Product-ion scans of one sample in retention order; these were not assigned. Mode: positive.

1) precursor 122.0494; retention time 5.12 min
<mzs>79.0193 90.9055 97.9521 103.0115 105.0033 105.0272 105.0479 122.0506</mzs>
<intensities>28 24 42 43 31 1000 29 224</intensities>

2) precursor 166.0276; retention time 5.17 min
<mzs>84.9220 111.0029 118.9762 120.0347 120.9368 121.0378 122.0571 125.9391 130.0438 166.0258</mzs>
<intensities>108 80 50 1000 45 45 48 97 56 220</intensities>

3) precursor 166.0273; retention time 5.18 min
<mzs>84.9243 93.0308 94.0336 103.0103 120.0357 125.9379 131.0024 149.0088 161.9468 166.0280</mzs>
<intensities>164 59 81 150 1000 114 114 65 69 408</intensities>

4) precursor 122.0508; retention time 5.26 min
<mzs>87.9894 105.0290 106.0317 109.9737 122.0510</mzs>
<intensities>23 1000 107 27 285</intensities>

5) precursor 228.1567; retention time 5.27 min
<mzs>84.9245 86.0611 88.0397 97.0697 116.9438 125.0225 166.9361 176.9515 180.8973 228.1577</mzs>
<intensities>114 137 102 145 98 86 133 90 114 1000</intensities>

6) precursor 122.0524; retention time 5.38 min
<mzs>79.0214 103.0108 105.0305 107.0355 122.0526</mzs>
<intensities>194 52 1000 37 308</intensities>

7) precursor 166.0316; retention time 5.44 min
<mzs>79.0215 84.9248 103.0149 120.0380 121.0406 124.0568 125.9444 130.9960 143.9474 166.0322</mzs>
<intensities>21 109 53 1000 34 24 29 57 37 349</intensities>

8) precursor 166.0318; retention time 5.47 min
<mzs>84.9252 92.9846 93.0325 102.9315 120.0013 120.0377 121.0382 150.9399 154.0061 166.0295</mzs>
<intensities>103 28 26 52 47 1000 74 36 47 231</intensities>

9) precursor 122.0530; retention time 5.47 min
<mzs>79.0215 90.9108 98.9543 103.0188 105.0314 106.0346 111.9244 122.0541</mzs>
<intensities>111 63 48 67 1000 201 46 403</intensities>

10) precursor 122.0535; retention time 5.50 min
<mzs>103.0142 105.0312 106.0336 122.0542</mzs>
<intensities>113 1000 43 329</intensities>

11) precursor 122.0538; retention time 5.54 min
<mzs>77.0064 78.9870 79.0226 84.9979 105.0321 106.0338 122.0513</mzs>
<intensities>55 36 48 68 1000 91 120</intensities>

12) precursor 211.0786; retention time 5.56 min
<mzs>86.0574 98.0193 126.0851 154.0206 168.9244 183.1019 211.0793</mzs>
<intensities>55 98 69 105 53 64 1000</intensities>

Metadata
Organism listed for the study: Homo sapiens
Mass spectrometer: maXis
Preparation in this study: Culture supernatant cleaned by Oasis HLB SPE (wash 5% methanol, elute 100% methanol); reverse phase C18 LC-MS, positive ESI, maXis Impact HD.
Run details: strain: Bacteroides sp. 3 1 19; setting: aerobic; medium: tryptic soy broth; extract: SPE, 100% methanol elution; method: C18 reverse phase, positive ESI, maXis Impact HD; material: culture supernatant
Project: HMP cultures full set
Tags: bacteria, cultures, gut
